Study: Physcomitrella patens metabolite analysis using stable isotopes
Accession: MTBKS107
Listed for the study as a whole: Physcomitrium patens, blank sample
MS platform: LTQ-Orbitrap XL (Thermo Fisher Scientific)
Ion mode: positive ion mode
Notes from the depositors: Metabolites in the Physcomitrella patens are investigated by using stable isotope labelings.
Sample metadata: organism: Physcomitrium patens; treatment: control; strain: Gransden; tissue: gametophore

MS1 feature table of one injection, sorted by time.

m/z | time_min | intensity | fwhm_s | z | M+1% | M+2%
393.176 | 20.81 | 3.0e5 | 12 | 1 | 18 | -
375.165 | 20.81 | 2.8e5 | 12 | 1 | 17 | -
413.108 | 20.81 | 2.7e5 | 10 | 1 | 18 | -
395.097 | 20.81 | 2.2e5 | 10 | 1 | 20 | -
392.218 | 20.85 | 6.8e5 | 10 | 1 | 21 | -
360.129 | 20.93 | 6.8e5 | 10 | 1 | 16 | -
468.161 | 20.93 | 2.1e5 | 12 | 1 | 20 | -
536.343 | 21.08 | 1.9e5 | 10 | 1 | 25 | -
384.186 | 21.11 | 3.3e5 | 10 | 1 | 18 | -
287.244 | 21.11 | 2.3e5 | 12 | 1 | 16 | -
287.233 | 21.14 | 5.1e7 | 12 | 1 | 16 | 1
573.459 | 21.14 | 1.5e6 | 10 | 1 | 34 | 5
859.684 | 21.14 | 2.2e5 | 7 | 1 | 50 | -
352.160 | 21.44 | 9.1e5 | 9 | 1 | 14 | 1
490.228 | 21.48 | 2.4e5 | 10 | 1 | 19 | -
346.212 | 21.51 | 6.3e6 | 10 | 1 | 20 | 2
360.129 | 21.54 | 5.7e6 | 12 | 1 | 17 | 1
702.224 | 21.54 | 1.3e6 | 8 | 1 | 32 | 7
276.144 | 21.54 | 8.4e5 | 12 | 1 | 13 | 1
591.156 | 21.54 | 6.1e5 | 8 | 1 | 23 | 4
325.092 | 21.54 | 3.9e5 | 12 | 1 | 16 | -
497.114 | 21.54 | 3.6e5 | 8 | 1 | 21 | -
289.071 | 21.54 | 2.4e5 | 12 | 1 | 15 | -
479.103 | 21.54 | 2.2e5 | 8 | 1 | 19 | -
685.198 | 21.54 | 2.1e5 | 8 | 1 | 37 | 7
212.118 | 21.57 | 2.6e5 | 13 | 1 | 12 | -
431.676 | 21.65 | 3.4e5 | 12 | 2 | 43 | -
321.217 | 21.94 | 7.5e5 | 10 | 1 | 18 | -
212.164 | 21.94 | 6.5e5 | 10 | 1 | 12 | -
621.256 | 21.98 | 2.0e5 | 15 | 1 | 32 | -
276.144 | 21.98 | 1.9e5 | 12 | 1 | 12 | -
288.290 | 22.14 | 2.1e5 | 12 | 1 | 15 | -
158.961 | 22.18 | 2.1e5 | 48 | - | - | -
395.191 | 22.26 | 4.3e6 | 12 | 1 | 19 | 2
377.180 | 22.26 | 3.2e6 | 12 | 1 | 20 | 1
412.218 | 22.26 | 3.0e6 | 12 | 1 | 20 | 2
789.375 | 22.26 | 5.0e5 | 9 | 1 | 38 | 10
806.402 | 22.26 | 4.3e5 | 9 | 1 | 39 | 10
321.217 | 22.26 | 4.1e5 | 9 | 1 | 18 | -
359.170 | 22.26 | 3.3e5 | 12 | 1 | 17 | -
181.122 | 22.54 | 2.1e5 | 12 | 1 | 10 | -
234.097 | 22.65 | 2.7e5 | 10 | 1 | 8 | -
367.160 | 22.65 | 2.1e5 | 10 | 1 | 13 | 3
158.961 | 22.65 | 1.9e5 | 15 | 1 | 3 | -
360.228 | 22.68 | 1.5e7 | 10 | 1 | 22 | 2
290.160 | 22.68 | 2.6e6 | 10 | 1 | 14 | 1
384.186 | 22.68 | 6.0e5 | 10 | 1 | 15 | 1
364.223 | 22.71 | 2.0e5 | 16 | 1 | 20 | -
410.202 | 23.01 | 2.0e6 | 9 | 1 | 19 | 2
393.175 | 23.01 | 9.6e5 | 9 | 1 | 19 | 1
438.233 | 23.01 | 2.9e5 | 9 | 1 | 21 | -
761.350 | 23.05 | 2.1e5 | 9 | 1 | 43 | 9
1118.462 | 23.09 | 2.7e5 | 14 | 1 | 4 | -
1118.061 | 23.13 | 2.8e5 | 17 | 1 | 18 | 2
1118.262 | 23.13 | 2.8e5 | 17 | 1 | 10 | 1
1393.076 | 23.13 | 2.5e5 | 12 | 2 | 119 | -
1117.861 | 23.13 | 2.4e5 | 14 | 1 | 42 | -
486.218 | 23.13 | 2.4e5 | 9 | 1 | 20 | -
354.176 | 23.13 | 2.3e5 | 14 | 1 | 15 | -
1114.862 | 23.16 | 1.4e6 | 14 | 1 | 21 | -
1115.062 | 23.16 | 1.3e6 | 14 | 1 | 10 | -
1114.662 | 23.16 | 1.1e6 | 14 | 1 | 45 | 1
1115.262 | 23.16 | 1.1e6 | 14 | 1 | 6 | -
1115.463 | 23.16 | 8.0e5 | 14 | 1 | 4 | 7
1114.463 | 23.16 | 6.7e5 | 14 | - | - | -
395.191 | 23.16 | 4.0e5 | 9 | 1 | 19 | -
1114.262 | 23.16 | 2.2e5 | 14 | - | - | -
492.317 | 23.24 | 2.8e5 | 10 | 1 | 24 | -
186.956 | 23.45 | 4.0e5 | 12 | 1 | 3 | -
158.961 | 23.45 | 2.6e5 | 12 | - | - | -
354.176 | 23.49 | 6.2e5 | 10 | 1 | 15 | -
490.228 | 23.61 | 6.3e5 | 10 | 1 | 23 | -
473.202 | 23.61 | 3.3e5 | 10 | 1 | 23 | -
207.138 | 23.61 | 2.5e5 | 7 | 1 | 11 | -
652.298 | 23.87 | 2.3e5 | 27 | 1 | 37 | 7
635.271 | 23.91 | 4.1e6 | 31 | 1 | 38 | 8
1118.062 | 23.91 | 2.7e5 | 27 | 1 | 21 | 2
1117.861 | 23.91 | 2.6e5 | 22 | 1 | 36 | -
1118.462 | 23.91 | 2.0e5 | 29 | - | - | -
1118.262 | 23.95 | 2.7e5 | 29 | 1 | 9 | -
388.160 | 24.02 | 2.8e5 | 11 | 1 | 19 | -
1115.663 | 24.13 | 3.2e5 | 25 | 1 | 4 | -
450.187 | 24.29 | 8.3e5 | 12 | 1 | 24 | 2
318.139 | 24.70 | 2.0e5 | 13 | 2 | 36 | -
571.087 | 24.73 | 3.8e5 | 15 | 1 | 35 | 6
652.298 | 24.77 | 3.7e5 | 17 | 1 | 38 | 6
635.271 | 24.84 | 6.4e6 | 20 | 1 | 37 | 8
258.243 | 24.99 | 3.3e5 | 9 | 1 | 15 | -
457.207 | 25.32 | 3.7e5 | 15 | 1 | 25 | 2
287.055 | 25.41 | 2.5e5 | 13 | 1 | 17 | -
409.207 | 25.53 | 8.5e5 | 13 | 1 | 20 | 1
426.233 | 25.53 | 6.6e5 | 13 | 1 | 19 | 2
353.144 | 25.53 | 4.6e5 | 13 | 1 | 16 | 1
163.133 | 26.13 | 3.9e5 | 10 | 1 | 8 | -
649.287 | 26.35 | 2.1e5 | 10 | 1 | 38 | 6
186.956 | 26.78 | 2.6e5 | 36 | 1 | 3 | -
207.159 | 26.86 | 1.1e6 | 10 | 1 | 11 | 1
252.217 | 26.86 | 2.8e5 | 14 | 1 | 13 | -
224.186 | 26.90 | 8.4e5 | 14 | 1 | 10 | 1
571.087 | 26.94 | 4.5e5 | 14 | 1 | 34 | 6
573.103 | 27.19 | 2.0e5 | 10 | 1 | 31 | 6
573.103 | 27.66 | 3.7e5 | 13 | 1 | 32 | 6
696.323 | 27.78 | 2.2e5 | 13 | 1 | 32 | 8
442.228 | 28.33 | 1.3e7 | 11 | 1 | 20 | 4
866.423 | 28.33 | 1.3e6 | 11 | 1 | 40 | 10
249.061 | 28.33 | 9.1e5 | 11 | 1 | 10 | 1
351.129 | 28.33 | 8.4e5 | 11 | 1 | 16 | 1
369.139 | 28.33 | 6.8e5 | 11 | 1 | 15 | 2
425.202 | 28.33 | 5.8e5 | 11 | 1 | 19 | 2
849.397 | 28.33 | 5.5e5 | 11 | 1 | 41 | 12
447.184 | 28.33 | 3.7e5 | 11 | 1 | 19 | 2
231.050 | 28.33 | 3.4e5 | 11 | 1 | 8 | -
177.149 | 28.33 | 2.8e5 | 11 | 1 | 8 | -
247.045 | 28.33 | 2.6e5 | 11 | 1 | 9 | -
470.260 | 28.33 | 2.6e5 | 11 | 1 | 21 | -
317.123 | 28.33 | 2.3e5 | 11 | 1 | 14 | -
333.118 | 28.33 | 2.0e5 | 11 | 1 | 14 | -
127.039 | 28.36 | 1.9e5 | 11 | 1 | 3 | -
649.287 | 28.40 | 9.0e5 | 11 | 1 | 37 | 7
186.956 | 28.60 | 3.8e5 | 13 | 1 | 3 | -
158.961 | 28.60 | 2.3e5 | 13 | 1 | 2 | -
589.098 | 28.85 | 3.1e5 | 22 | 1 | 33 | 6
320.170 | 28.89 | 6.7e5 | 12 | 1 | 16 | 1
539.248 | 28.93 | 2.3e6 | 12 | 1 | 29 | 6
287.055 | 29.17 | 4.5e5 | 13 | 1 | 15 | -
186.956 | 29.22 | 3.6e5 | 30 | - | - | -
158.961 | 29.22 | 2.2e5 | 30 | - | - | -
539.249 | 29.60 | 7.3e5 | 13 | 1 | 29 | -
207.102 | 29.68 | 2.9e5 | 13 | 1 | 13 | -
271.242 | 30.02 | 2.4e5 | 10 | 1 | 19 | -
334.186 | 30.02 | 2.1e5 | 12 | 1 | 16 | -
571.087 | 30.06 | 1.0e6 | 15 | 1 | 32 | -
207.102 | 30.06 | 2.0e5 | 10 | 1 | 12 | -
186.956 | 30.18 | 4.3e5 | 13 | - | - | -
158.961 | 30.18 | 2.4e5 | 10 | - | - | -
158.961 | 30.52 | 2.1e5 | 25 | - | - | -
571.087 | 30.56 | 8.3e5 | 17 | 1 | 34 | -
186.956 | 30.56 | 3.8e5 | 25 | 1 | 4 | -
158.961 | 30.60 | 2.8e5 | 32 | - | - | -
573.103 | 30.68 | 4.4e5 | 22 | 1 | 35 | -
213.149 | 31.01 | 4.7e5 | 10 | 1 | 13 | -
195.138 | 31.01 | 2.1e5 | 10 | 1 | 14 | -
244.191 | 31.57 | 3.9e5 | 13 | 1 | 14 | -
102.091 | 31.65 | 2.1e5 | 41 | - | - | -
102.091 | 32.79 | 2.2e5 | 53 | - | - | -
304.285 | 32.96 | 1.9e5 | 13 | 1 | 18 | -
102.092 | 33.09 | 2.2e5 | 13 | - | - | -
675.266 | 33.30 | 2.6e5 | 10 | 1 | 44 | 11
102.091 | 33.30 | 2.6e5 | 25 | - | - | -
223.064 | 33.56 | 3.4e5 | 156 | - | - | -
1151.641 | 33.65 | 4.1e5 | 18 | 3 | 182 | -
228.269 | 33.78 | 8.1e5 | 10 | 1 | 16 | 1
102.091 | 34.16 | 2.2e5 | 43 | - | - | -
318.300 | 34.29 | 4.7e5 | 12 | 1 | 20 | -
223.064 | 34.50 | 3.6e5 | 83 | - | - | -
1146.309 | 34.88 | 2.3e5 | 19 | 3 | 196 | -
228.196 | 35.48 | 8.2e5 | 21 | 1 | 14 | 1
102.092 | 35.48 | 2.0e5 | 21 | - | - | -
223.063 | 35.64 | 1.1e6 | 21 | 1 | 6 | 10
102.091 | 36.26 | 2.3e5 | 20 | - | - | -
102.091 | 36.39 | 2.2e5 | 18 | - | - | -
432.238 | 36.66 | 1.8e6 | 26 | 1 | 26 | 3
418.223 | 36.66 | 1.2e6 | 26 | 1 | 25 | 2
404.207 | 36.70 | 6.3e6 | 14 | 1 | 24 | 3
387.180 | 36.73 | 8.5e6 | 12 | 1 | 24 | 3
790.380 | 36.73 | 3.0e6 | 12 | 1 | 50 | 14
489.228 | 36.73 | 6.5e5 | 10 | 1 | 30 | 4
285.133 | 36.73 | 4.0e5 | 12 | 1 | 13 | -
474.249 | 36.73 | 3.2e5 | 14 | 1 | 30 | 4
488.265 | 36.73 | 3.2e5 | 12 | 1 | 28 | 4
165.076 | 36.73 | 3.0e5 | 12 | 1 | 5 | -
267.123 | 36.73 | 2.2e5 | 14 | 1 | 17 | -
369.170 | 36.73 | 2.1e5 | 12 | 1 | 28 | -
281.102 | 36.73 | 2.1e5 | 14 | 1 | 13 | -
249.206 | 36.80 | 2.7e6 | 21 | 1 | 14 | 1
266.233 | 36.80 | 1.1e6 | 21 | 1 | 13 | -
294.264 | 36.80 | 3.1e5 | 23 | 1 | 17 | -
280.248 | 36.80 | 2.0e5 | 23 | 1 | 14 | -
256.300 | 37.11 | 1.5e6 | 13 | 1 | 18 | 1
599.410 | 37.60 | 4.0e5 | 19 | 1 | 44 | 9
387.180 | 37.60 | 2.0e5 | 13 | 1 | 22 | -
518.324 | 37.82 | 2.6e5 | 13 | 1 | 27 | 3
330.337 | 37.86 | 2.4e5 | 11 | 1 | 20 | -
102.091 | 37.95 | 2.0e5 | 29 | - | - | -
696.417 | 38.36 | 2.0e5 | 11 | 1 | 31 | 6
1133.678 | 38.64 | 2.1e5 | 45 | 3 | 190 | -
102.091 | 38.73 | 2.0e5 | 20 | - | - | -
502.293 | 39.38 | 2.5e5 | 13 | 1 | 25 | 3
502.293 | 39.92 | 4.5e5 | 13 | 1 | 29 | 3
672.417 | 39.92 | 2.5e5 | 11 | 1 | 34 | 6
655.390 | 39.92 | 2.3e5 | 13 | 1 | 33 | 7
102.091 | 39.92 | 2.2e5 | 11 | - | - | -
284.331 | 40.28 | 1.1e6 | 13 | 1 | 22 | 2
599.410 | 40.28 | 3.8e5 | 15 | 1 | 40 | 9
544.340 | 40.32 | 7.1e5 | 13 | 1 | 30 | 5
520.340 | 40.40 | 1.1e6 | 15 | 1 | 27 | 4
415.212 | 40.70 | 4.0e6 | 13 | 1 | 27 | 3
432.238 | 40.73 | 2.9e6 | 13 | 1 | 26 | 3
846.443 | 40.73 | 1.1e6 | 11 | 1 | 55 | 15
502.280 | 40.73 | 2.0e5 | 13 | 1 | 26 | 5
